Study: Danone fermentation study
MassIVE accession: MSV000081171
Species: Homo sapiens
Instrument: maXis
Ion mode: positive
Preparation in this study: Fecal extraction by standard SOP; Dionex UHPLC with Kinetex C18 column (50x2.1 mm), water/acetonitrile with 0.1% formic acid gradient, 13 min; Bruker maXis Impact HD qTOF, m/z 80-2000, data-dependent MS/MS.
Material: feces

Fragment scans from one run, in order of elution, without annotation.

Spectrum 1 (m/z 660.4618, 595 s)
657.4418|100
658.1102|70
657.7734|61
658.4303|25
657.1094|16
99.0801|15
158.9639|15
226.9523|15
267.1859|14
286.8572|12
81.0313|8
273.1920|8
657.3809|8
175.0325|7
344.9764|7
305.8634|7
117.0905|7
612.4380|7
571.4687|6
438.2958|6
647.1972|6
496.3344|6
388.8518|6
87.0467|6
247.8227|6
505.3437|6
524.8284|6
228.8077|6
603.4102|6
263.0089|6
266.8383|6
619.3751|6
389.1896|5
658.7891|5
115.0714|5
345.2357|5

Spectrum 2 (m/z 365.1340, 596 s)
365.1356|100
226.9501|15
90.9767|15
158.9636|9
363.2523|2
243.1000|1
363.2208|1
227.9540|1
184.8909|1
257.3107|1
163.0003|1
95.0503|1
132.9401|1
226.9163|1
298.9684|1
185.8874|1
292.7599|1
151.0977|1
197.0440|1
252.8803|1
295.0987|1

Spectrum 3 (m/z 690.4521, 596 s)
667.4569|100
667.7899|76
668.1279|49
668.4559|23
666.7878|18
216.9213|16
686.8040|16
668.8013|14
667.1204|13
687.4642|9
158.9630|8
686.4482|8
90.9763|7
420.8903|7
688.4470|7
458.8718|6
226.9442|5
421.8983|5
684.4217|5
254.9912|5
489.0440|4
648.4311|4
488.8889|4
662.9044|4
643.4235|4
668.0531|4
486.9665|4
663.3820|4
669.4705|4
676.9003|4
432.1832|4
622.7681|4
647.3685|4
670.4460|4
121.9910|4
648.1183|4

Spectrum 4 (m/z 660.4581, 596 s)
657.4438|100
657.7753|97
658.1121|54
226.9537|35
658.4464|23
81.0317|21
247.8289|18
158.9649|16
117.0873|15
409.7670|15
267.1776|14
554.8707|14
658.7969|14
438.2755|13
218.9237|13
380.2487|13
467.8132|13
90.9765|13
467.3246|13
389.2627|12
496.3343|12
115.0751|12
408.2410|12
331.2117|11
409.2630|11
273.1899|10
371.2540|10
505.3515|10
352.8959|10
422.9611|10
438.7925|10
487.8408|9
657.3674|9
177.1230|8
233.1699|8
216.9200|8

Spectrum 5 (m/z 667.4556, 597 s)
667.4557|100
226.9514|5
362.9247|2
117.0920|1
665.7935|1
158.9625|1
331.2249|1
430.9158|1
447.2957|1
247.8286|1
665.4570|1
186.1223|1
438.2961|1
563.3715|1
267.1838|1
648.7780|1
325.2264|1
648.4374|1
660.4722|1
648.1108|1
632.4270|1

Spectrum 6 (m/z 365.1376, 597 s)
365.1354|100
90.9758|17
226.9490|13
158.9655|6
363.2508|3
244.8161|1
261.7680|1
243.0984|1
215.0609|1
163.0064|1
253.8842|1
158.0763|1
244.0973|1
235.2985|1
362.0773|1
298.9734|1
159.9697|1
277.1104|1
363.1821|1
153.8824|1
282.0169|1
92.9818|1
226.9130|1
251.1770|1
360.1464|1

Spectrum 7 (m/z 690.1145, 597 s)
667.7881|100
667.4567|95
668.1202|64
668.4631|33
686.4438|15
686.7863|12
216.9223|9
668.8019|9
226.9503|9
666.7731|9
687.4509|8
668.0676|7
687.4878|6
667.1179|6
352.8962|5
551.0336|5
371.2414|4
634.9111|4
180.1198|3
369.0175|3
603.2318|3
284.8107|3
267.1811|3
653.9928|3
688.4468|3
604.8192|3
656.2606|3
266.1731|3
676.5863|3
554.9185|3

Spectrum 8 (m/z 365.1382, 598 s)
365.1343|100
90.9763|15
158.9626|13
226.9504|11
243.0982|2
363.2401|2
262.9541|1
227.9571|1
91.0995|1
363.2052|1
129.9865|1

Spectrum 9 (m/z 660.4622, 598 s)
657.4435|100
657.7697|99
658.1130|54
302.2089|31
380.2432|27
389.2478|27
409.2622|27
247.8257|26
658.4429|26
81.0303|22
438.8001|22
228.8189|19
525.3591|18
447.2953|17
117.0895|15
496.3264|14
226.9506|14
371.2409|14
621.4099|14
175.1332|13
267.8421|13
158.9631|12
505.3347|12
603.4111|12
525.8596|12
355.9676|12
563.3700|12
438.3039|11
492.9635|11
445.2659|10
380.7453|10
439.2880|10
101.0965|9
467.8233|9
322.2035|9
657.1113|9

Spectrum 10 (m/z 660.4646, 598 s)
657.4338|100
658.1088|66
657.7785|58
496.8357|41
247.8308|37
267.1818|30
658.4496|30
409.2666|29
467.3091|28
248.1651|28
273.1851|27
389.2518|27
505.3365|26
496.3280|26
447.2919|25
302.2109|24
380.2455|24
305.8695|23
438.7882|23
226.9512|21
351.2239|20
99.0808|19
603.4187|19
495.3249|19
81.0322|18
525.8431|18
438.2877|17
117.0894|16
206.1401|16
354.8991|16
622.4357|16
90.9775|16
362.9177|15
466.2956|15
583.3726|15
267.8413|14

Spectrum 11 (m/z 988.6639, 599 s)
988.6621|100
226.9491|17
986.6820|9
965.6469|6
966.1965|5
966.1680|5
966.6704|5
986.1899|5
90.9752|4
158.9675|4
430.9132|4
959.6501|3
735.4811|3
562.3640|3
965.5669|3
737.5024|3
243.9427|2
87.0444|2
795.5364|2
117.0890|2
953.6519|2
959.5978|2
563.3865|2
680.4719|2
352.8973|2
986.8884|2
794.5305|2

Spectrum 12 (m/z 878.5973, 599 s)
878.5961|100
226.9492|33
856.5817|10
876.1261|10
337.1114|9
856.1025|9
844.5760|9
667.4479|8
855.5754|8
860.9307|7
843.5436|7
827.0529|7
827.5732|6
875.7017|6
379.9257|6
184.0394|6
430.9046|6
450.8588|6
844.0536|6
874.6283|6
362.9277|6
429.2809|5
608.8549|5
876.2523|5
849.5730|5
876.6257|5
610.9383|5
837.0526|5
99.0811|5
875.5908|5
158.9691|5
806.6105|4
540.8671|4
874.7197|4
411.7947|4
478.8151|4

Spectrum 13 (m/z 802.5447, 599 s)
226.9507|100
802.5395|92
430.9160|34
158.9647|28
498.9002|24
566.8868|24
362.9266|21
783.5614|13
90.9760|12
799.4677|10
800.5730|10
800.0298|10
800.4932|9
769.0229|8
394.2368|8
470.9174|8
784.2090|8
668.6794|8
782.8741|8
354.2433|7
799.5695|7
784.1649|6
227.9577|6
783.6278|6
797.6835|6
667.4424|6
786.8577|6

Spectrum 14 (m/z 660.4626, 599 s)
657.4435|100
409.2694|54
657.7745|54
438.2913|50
117.0923|50
467.3125|46
81.0302|43
380.2423|36
215.1463|34
247.8276|33
438.7865|33
658.1005|31
248.1657|30
226.9495|28
583.9071|28
351.2251|27
496.3256|26
389.2496|26
563.3693|26
90.9767|24
467.8119|24
447.2842|24
342.2195|22
175.1290|20
496.8303|20
545.3607|20
351.7277|20
641.4451|20
101.1005|20
200.1206|20
244.1441|19
554.3680|19
437.7675|18
505.3333|18
658.4391|18
380.7374|17

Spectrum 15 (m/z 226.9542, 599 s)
90.9764|100
158.9632|45
159.9648|3
184.2074|2
210.1703|2
161.1266|2
130.9565|2
158.9306|2
144.0988|2
161.9745|1
211.1184|1
108.9905|1
167.1441|1
97.1021|1

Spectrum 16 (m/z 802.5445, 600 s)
802.5363|100
226.9525|80
430.9122|21
158.9627|20
783.5378|17
362.9262|17
498.9173|11
767.8583|10
294.9374|10
800.8763|9
800.9094|9
227.9541|8
157.1231|8
667.4527|8
498.8830|8
679.4611|8
87.0437|7
662.6199|7
800.5692|7
90.9765|6
670.6891|6
787.5567|6
448.0435|6
779.6134|6
784.2139|6
200.9565|6
228.9579|6
295.8617|6
320.8724|6
218.9196|6
775.3252|6
799.6047|6
203.1366|5
326.8818|5
389.2742|5
599.9893|5

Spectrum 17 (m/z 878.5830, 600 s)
226.9516|100
856.0987|84
158.9655|55
844.0516|48
874.9720|44
362.9189|42
874.6342|38
876.6417|38
860.9363|35
875.0913|33
843.5774|32
856.5925|32
849.4483|31
843.5435|30
876.1146|28
845.5479|27
855.5907|26
874.9022|26
215.1675|25
573.8356|25
874.7676|25
605.9334|25
816.5629|25
868.0027|25
799.0643|24
707.5071|23
853.5903|23
336.9302|23
611.3573|23
744.8525|23
874.8184|23
570.9122|22
682.1570|22
857.2409|22
860.2507|22
861.7691|22

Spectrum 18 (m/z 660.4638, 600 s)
657.7733|100
657.4324|67
117.0902|66
175.1340|56
467.3158|56
438.2892|52
389.2520|51
247.8308|48
658.0999|45
409.2707|41
380.2440|40
186.1244|40
325.2182|40
267.1746|39
226.9528|37
244.1629|37
99.0811|36
81.0321|32
248.1641|28
228.8152|28
525.3522|28
273.1872|27
447.2957|27
313.1976|25
496.3306|23
467.8083|22
215.1439|21
331.2043|21
429.2809|21
233.1742|21
286.8633|21
438.7774|20
305.8767|20
364.2544|20
184.8875|19
658.4511|19

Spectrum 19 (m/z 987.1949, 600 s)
965.6660|100
966.6630|80
87.0447|75
966.1660|74
226.9514|71
563.3741|42
158.9640|31
243.9425|31
853.5957|29
795.5338|28
983.6985|28
313.2000|27
545.3619|26
621.4053|24
880.7368|24
937.6519|24
389.1965|23
680.4725|23
115.0746|22
447.2888|22
737.4901|22
447.8992|20
967.1977|20
909.7817|19
967.6550|19

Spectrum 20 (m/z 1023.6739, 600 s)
990.1865|100
989.6815|91
988.6643|74
989.1610|61
990.6948|61
991.1906|31
226.9518|27
365.1411|17
990.1089|12
991.7059|10
988.1113|9
275.0917|8
200.9519|8
988.4558|7
651.8691|7
990.2933|6
989.0555|6
498.8949|6
668.7882|6
1023.6812|6
447.8953|5
965.6880|5
379.9297|5
977.3633|5
989.4988|5
778.5271|5
982.8786|5
880.0195|5
1020.1160|5
329.2407|4
340.0452|4
362.1265|4
362.9263|4
519.9196|4
855.8322|4
987.0825|4

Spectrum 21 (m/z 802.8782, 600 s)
226.9500|100
802.8716|75
362.9275|39
784.2004|24
800.8879|23
498.8871|20
430.9188|16
800.5554|15
158.9633|15
784.5698|15
216.9248|13
783.5300|13
140.0768|12
796.9495|12
784.5233|11
800.0450|11
783.8616|9
667.8007|8
790.0129|8
787.5637|8
230.9831|7
681.4696|7
90.9761|7
269.0902|7
396.2924|7
609.6543|7
338.9979|7
88.0500|7
638.9537|7
671.7901|6
183.0411|6
227.9528|6
669.1011|6

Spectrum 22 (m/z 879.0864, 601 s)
879.0941|100
876.6960|27
158.9653|19
226.9540|17
566.8792|16
855.5984|16
844.0647|14
843.5731|12
430.8437|10
876.6050|10
640.8326|9
857.6101|9
876.1299|9
424.7702|9
613.4141|9
815.5494|9
850.0978|9
861.2502|9
217.1055|8
258.9305|8
856.1061|8
860.2244|8
860.9056|8
128.9552|8
609.4032|8
718.5112|8
608.8860|8
166.1351|7
224.1635|7
506.8355|7
859.0734|7
132.9787|7
861.5880|7
875.7003|7
389.2390|7
861.6972|7

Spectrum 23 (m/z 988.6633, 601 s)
988.6628|100
226.9498|9
966.1556|8
986.6905|7
965.6713|5
986.1765|5
959.6428|3
966.6661|2
679.4529|2
967.1712|2
986.1168|2
621.4062|2
986.7756|2
936.6400|2
987.1113|2
911.6340|2
986.5987|2
987.0398|1
87.0456|1
216.9234|1
737.5015|1
853.5985|1
982.3521|1
545.3839|1
447.3127|1
243.9478|1
610.8989|1
985.5361|1

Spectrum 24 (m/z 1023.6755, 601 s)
990.1876|100
989.6929|67
989.1694|57
988.6647|42
990.6913|39
226.9509|29
991.1851|20
991.6807|12
362.9295|12
158.9630|10
966.1393|10
365.1340|8
988.5843|8
990.5808|5
1019.1703|5
274.9350|5
352.9075|4
298.9623|4
929.2396|4
318.9908|4
447.8968|4
776.0948|4
939.9893|4
989.4355|4
989.7971|4
1019.2363|4
379.8821|4
400.9855|4
226.8909|4
931.2322|4
961.3408|4
1004.7001|4
563.9554|4
566.8843|4
953.3087|4
1020.7026|4

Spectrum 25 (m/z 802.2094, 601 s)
226.9520|100
430.9131|67
802.2076|62
158.9654|27
498.8988|24
362.9250|23
800.5481|22
90.9789|17
783.8655|16
784.5250|13
566.8843|12
247.1608|12
667.8049|11
668.4684|11
200.9478|10
800.0302|10
298.9720|10
667.4554|10
626.7108|10
294.9428|9
783.5533|9
799.5355|9
732.9740|8
782.8401|8
216.9233|8
500.9083|8
226.8750|8
414.3107|8
151.0738|7
256.9630|7
365.7153|7
330.1068|7
498.7942|7
775.3499|7
487.2784|7

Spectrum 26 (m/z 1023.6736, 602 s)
989.6815|100
990.6855|53
989.1635|51
990.2004|50
226.9526|42
988.6621|30
991.1987|27
991.7051|16
365.1363|14
158.9634|10
430.9174|10
1023.6603|8
988.5776|7
362.9198|6
990.7794|6
181.9633|5
872.8442|5
965.6672|5
634.8752|4
1019.6913|4
390.7961|4
990.0785|4
1019.1941|4
624.4556|3
352.9016|3
412.3189|3
459.9505|3
600.8884|3
909.8928|3
990.5215|3
447.8911|3
150.1369|3
468.8642|3
967.6017|3
992.2091|3
566.8615|3

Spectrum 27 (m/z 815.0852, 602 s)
815.0737|100
150.1280|63
226.9534|35
362.9265|18
811.8874|16
158.9624|14
270.9797|12
531.4109|11
498.8566|10
569.3306|10
667.4556|10
217.1118|10
805.9060|9
140.0760|9
812.5945|9
148.9761|8
227.9540|8
336.9413|8
657.1030|8
779.9971|8
132.9828|8
788.9518|8
792.0573|8
321.0020|7
731.8243|7
767.5080|7
546.9931|7
774.9836|7
802.3219|7
812.6674|7
135.0042|7
278.3488|7
443.2972|7
446.8684|7
544.4681|7
546.6965|7

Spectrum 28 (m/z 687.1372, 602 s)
667.4606|100
667.7933|77
668.1264|28
685.4363|27
668.4633|20
687.1328|13
666.7824|8
667.1209|6
226.9519|6
668.8015|5
684.4754|5
667.9824|3
641.8809|3
668.3325|3
669.1495|3
667.5797|3
684.9571|2
683.9454|2
473.3266|2
665.6569|2
617.4088|2
683.5512|2
278.6974|2
643.4431|2
685.5372|2
305.8831|2
669.7957|2
331.2039|2
350.2000|2
684.9902|2
525.3393|2

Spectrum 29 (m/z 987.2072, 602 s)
966.1553|100
226.9531|79
965.6614|77
987.2061|71
966.6578|65
853.6027|48
87.0459|45
81.0316|40
737.5025|40
911.3848|35
362.9330|33
447.2858|31
796.5387|29
937.1265|29
389.2387|27
559.3686|27
667.7866|26
566.8948|26
960.1782|25
248.1404|24
966.6096|24

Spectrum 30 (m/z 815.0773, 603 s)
815.0714|100
226.9517|70
150.1279|60
812.0598|22
362.9315|21
158.9621|20
676.4533|15
200.9501|15
811.5633|13
243.0406|12
256.9624|12
785.6585|12
785.7228|11
264.2625|10
175.0407|10
727.9135|9
612.9167|9
531.3821|9
390.8125|9
708.4883|9
661.4617|8
798.0587|8
174.9341|8
388.7787|8
811.0608|8
813.2190|8
810.9517|8
413.2061|7
679.1467|7
786.0222|7
801.4310|7
540.9472|7
668.0393|7
680.0187|7
777.5217|7

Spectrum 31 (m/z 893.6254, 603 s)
893.6238|100
226.9523|48
216.9227|16
422.8821|14
200.9501|14
265.9626|11
467.8083|10
429.2854|9
873.5942|9
320.8516|9
745.1680|9
508.6709|8
516.9643|8
890.5879|8
867.9431|8
556.8563|8
724.7468|8
181.9565|7
362.9195|7
430.9305|7
543.7715|7
158.9669|7
570.9247|7
852.5757|7
891.5225|7
347.0300|7
814.5459|7
802.8682|7
837.4501|7
889.3936|7
160.9762|7
255.0536|7
420.8916|7
669.9870|7
639.5037|6
748.2924|6

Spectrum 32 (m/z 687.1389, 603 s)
667.7915|100
667.4547|89
668.1237|71
687.1357|44
685.4385|38
668.4657|31
667.1068|10
226.9486|4
684.4985|4
666.7716|4
684.7857|4
668.8069|3
683.9304|3
660.4449|3
243.9458|3
200.9528|3
362.9210|3
623.1069|3
313.1971|3
331.2202|3
667.7045|3
117.0915|3
666.4681|3
311.9291|3
629.9070|3

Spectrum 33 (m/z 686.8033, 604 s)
667.7936|100
667.4549|93
668.1255|49
686.8062|38
668.4653|13
683.9673|9
226.9501|8
666.7867|6
667.1087|5
667.6198|4
668.2338|4
668.7542|4
668.7902|4
90.9781|3
684.4313|3
668.3901|3
667.3072|3
158.9632|3
667.9157|3
668.0045|3
683.4321|3
667.3535|3
667.6812|3
683.5298|3
685.1393|3
352.8996|2

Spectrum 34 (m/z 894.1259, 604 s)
894.1268|100
226.9498|27
430.9153|23
158.9667|19
227.9540|11
873.2370|10
317.2225|10
422.8859|10
352.8962|10
634.8842|9
814.9851|9
765.5688|9
270.9775|8
648.5348|8
864.1932|8
891.6735|8
582.4075|8
459.3441|7
615.4606|7
276.9408|7
658.1071|7
131.0323|7
319.2198|7
621.4300|7
887.9277|7
856.3763|7
869.9524|7
174.9741|7
583.9099|7
769.3483|7
371.0388|6
420.8823|6
132.9903|6
409.9333|6
667.6935|6
889.6100|6

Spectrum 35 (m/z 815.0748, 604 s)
815.0827|100
150.1251|39
226.9512|33
812.5735|12
158.9617|11
362.9281|10
785.5037|9
792.0188|9
812.1263|9
750.8315|8
811.5451|8
132.9840|7
200.9482|7
531.4095|7
151.1283|7
768.3306|7
728.4584|7
812.4766|7
763.0102|7
782.0309|7
811.6104|7
811.9083|7
356.9999|7
672.4305|7
421.7967|6
101.0785|6
812.2009|6
123.0675|6
214.1580|6
233.1766|6
447.9083|6
667.4478|6
792.0604|6
796.2964|6
812.8846|6
345.2213|5

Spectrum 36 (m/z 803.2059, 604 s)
226.9514|100
803.2125|59
498.9028|34
430.9168|31
158.9624|22
801.2098|16
362.9229|15
783.8819|14
800.8893|13
784.2099|12
566.9061|10
801.5522|9
783.5467|9
783.9227|8
363.9321|8
668.1248|8
203.1244|7
800.5367|7
299.9770|7
466.7786|7
212.1389|6
301.2149|6
227.9617|6
500.9539|6
801.0356|6
777.5256|5
779.5264|5
771.7165|5
783.9894|5
787.5393|5
90.9783|5
750.5014|5
787.0408|5

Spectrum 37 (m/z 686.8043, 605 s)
667.7892|100
667.4581|82
686.8040|77
668.1288|53
668.4565|18
667.1254|12
668.7872|9
226.9556|9
666.7404|6
667.0743|6
666.8116|6
683.4318|6
668.0195|5
667.9771|5
684.4335|5
669.1523|4
684.8320|4
90.9766|4
505.3371|4
666.5497|4
621.4258|4
683.1121|4
652.9595|3
667.3095|3
675.1209|3
661.9706|3
583.4028|3
667.6928|3
679.8359|3

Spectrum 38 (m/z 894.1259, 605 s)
894.1278|100
226.9509|52
294.9422|15
90.9773|12
667.4633|12
224.7400|9
365.1435|8
878.2747|8
176.0674|8
505.1324|8
624.8492|8
245.0538|8
520.7874|8
521.0005|8
227.9528|7
320.9651|7
710.6963|7
823.5635|7
487.3394|7
861.5895|7
286.8794|7
524.8449|7
215.0724|6
844.2226|6
267.1187|6
301.2076|6
430.9101|6
570.1146|6
298.9834|6
316.2019|6
369.2007|6
589.7109|6
634.8874|6
687.9817|6
699.9766|6
852.5786|6

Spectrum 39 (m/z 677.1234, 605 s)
365.1365|100
677.1233|59
337.1037|49
226.9525|30
675.4596|26
366.1348|15
338.1056|15
158.9673|14
200.9507|12
631.3953|10
447.2827|7
472.9490|6
607.0201|6
653.6042|6
674.1180|6
573.3508|6
302.1891|5
476.3058|5
267.1725|5
420.2932|5
658.2411|5
664.1881|5
545.7048|5
87.0471|5
336.9522|5
173.1310|5
302.9928|5
369.2018|5
430.9160|5
261.9213|5
253.9735|4
380.2389|4
408.7676|4

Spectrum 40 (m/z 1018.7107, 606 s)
1018.7032|100
990.1935|88
989.6790|56
226.9513|41
989.1555|40
988.6607|39
990.6770|34
200.9534|27
158.9635|21
430.9167|13
1015.7227|12
337.1118|12
540.9635|11
991.1940|10
268.9536|10
662.8741|10
638.7723|9
335.1930|9
1016.2219|9
310.8804|8
1015.7700|8
320.8609|8
604.7771|8
190.9584|8
591.3861|8
953.6498|8
989.5548|8
545.3495|8
634.8750|8
902.1628|7
932.1077|7
146.9468|7
216.9286|7
373.9143|7
687.1422|7
991.3802|7
